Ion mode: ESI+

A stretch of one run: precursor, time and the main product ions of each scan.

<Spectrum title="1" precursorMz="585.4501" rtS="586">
<mzs>585.4492 80.9473 190.8998 498.8399 192.8984 280.2447 421.1233 246.0511 140.9872 251.0531 248.8580 295.1136 251.1583 181.0811 420.0359 496.0022 546.9752 450.1864 243.9426 297.2705 583.3081 558.0176 274.9282</mzs>
<intensities>100 18 8 5 5 5 4 4 4 4 4 4 3 3 3 3 3 3 3 3 3 3 3</intensities>
</Spectrum>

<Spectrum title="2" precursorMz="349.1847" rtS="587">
<mzs>349.1826 347.1701 328.2159 257.0306 264.0722 228.9788 151.0872 203.1069 282.8225 166.9675 254.9041 281.0075 208.1410</mzs>
<intensities>100 13 3 3 3 3 3 3 2 2 2 2 2</intensities>
</Spectrum>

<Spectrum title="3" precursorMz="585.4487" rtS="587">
<mzs>585.4463 190.9008 80.9488 248.8667 250.8635 249.8583 531.3857 529.3870 580.0020 246.8638 287.9432 258.8800 528.3737 305.1450 353.9667 519.9424 257.9993 355.0564 401.0040 446.9793 90.9760 253.1154 378.9855 208.9185 416.8454 583.2827 331.9528 352.8958 419.7704 583.4495 331.8008 388.7833 184.8840 418.7777 522.4927</mzs>
<intensities>100 6 4 4 3 3 2 2 2 2 2 2 2 2 2 2 2 2 2 2 1 1 1 1 1 1 1 1 1 1 1 1 1 1 1</intensities>
</Spectrum>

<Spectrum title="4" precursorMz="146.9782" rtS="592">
<mzs>123.9648 146.9810 117.9631 121.9655 133.9591 80.9483</mzs>
<intensities>100 31 7 6 5 4</intensities>
</Spectrum>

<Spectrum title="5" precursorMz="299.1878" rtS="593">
<mzs>299.1835 184.8864 283.1771 132.9809 297.1355 255.1344 289.0698 257.0616</mzs>
<intensities>100 10 8 7 7 6 6 5</intensities>
</Spectrum>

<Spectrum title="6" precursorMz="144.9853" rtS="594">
<mzs>121.9649 144.9846 131.9630 115.9694</mzs>
<intensities>100 24 13 5</intensities>
</Spectrum>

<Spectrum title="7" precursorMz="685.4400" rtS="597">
<mzs>685.4370 255.0195 478.9840 398.1865 319.1437 322.8891 519.4251 244.1096 330.0243 167.0452 516.9911 208.0713 80.9464 518.9136 683.1284 683.2900 217.1056 682.2988 164.9028 289.0162 361.0434 618.8860 640.8044 651.4753 653.0250 362.7401 427.0078 515.1021 623.8800 358.8111 402.9018 499.2301 514.3046 519.9505 621.0059 682.9983</mzs>
<intensities>100 12 10 10 9 8 8 8 8 7 7 7 7 7 7 7 6 6 6 6 6 6 6 6 6 6 6 6 6 5 5 5 5 5 5 5</intensities>
</Spectrum>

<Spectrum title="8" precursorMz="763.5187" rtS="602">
<mzs>101.0713 607.4139 102.0678 431.0852 235.0530 383.0058 550.7916 592.2104 719.3865 306.8188 595.2214 754.4327 192.0833 459.1354 624.9299 763.5193 361.2356 518.9286 525.0118 527.0065 436.9509 705.9864</mzs>
<intensities>100 13 10 8 8 7 7 7 6 6 6 6 6 6 6 6 5 5 5 5 5 5</intensities>
</Spectrum>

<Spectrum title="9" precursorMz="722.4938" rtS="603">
<mzs>685.4332 686.4385 663.4538 664.4604 495.2673 496.2707 551.3359 607.3936</mzs>
<intensities>100 35 15 8 7 6 5 5</intensities>
</Spectrum>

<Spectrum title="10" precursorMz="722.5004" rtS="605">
<mzs>685.4344 686.4395 551.3325 495.2702 663.4666 664.4544 439.2008 607.3851 327.0795</mzs>
<intensities>100 29 11 10 9 6 5 5 4</intensities>
</Spectrum>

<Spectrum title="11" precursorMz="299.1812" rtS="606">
<mzs>299.1854 253.1733 163.0854 129.9739 257.0945 278.9267 90.9766 210.8731 255.2910 184.8917 252.8855</mzs>
<intensities>100 7 7 7 5 5 4 4 4 4 4</intensities>
</Spectrum>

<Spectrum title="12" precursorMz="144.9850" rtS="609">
<mzs>121.9667 144.9816 131.9604 114.9553</mzs>
<intensities>100 40 14 6</intensities>
</Spectrum>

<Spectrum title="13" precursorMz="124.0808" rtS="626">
<mzs>83.0587 105.9545</mzs>
<intensities>100 67</intensities>
</Spectrum>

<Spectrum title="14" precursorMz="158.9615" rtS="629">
<mzs>90.9771 158.9627 116.9717</mzs>
<intensities>100 14 6</intensities>
</Spectrum>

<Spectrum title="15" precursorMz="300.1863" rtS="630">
<mzs>300.1869 253.1689 213.1145 103.0742 212.9713 132.9789 232.9792 148.9242 270.9964</mzs>
<intensities>100 60 36 25 23 22 22 20 19</intensities>
</Spectrum>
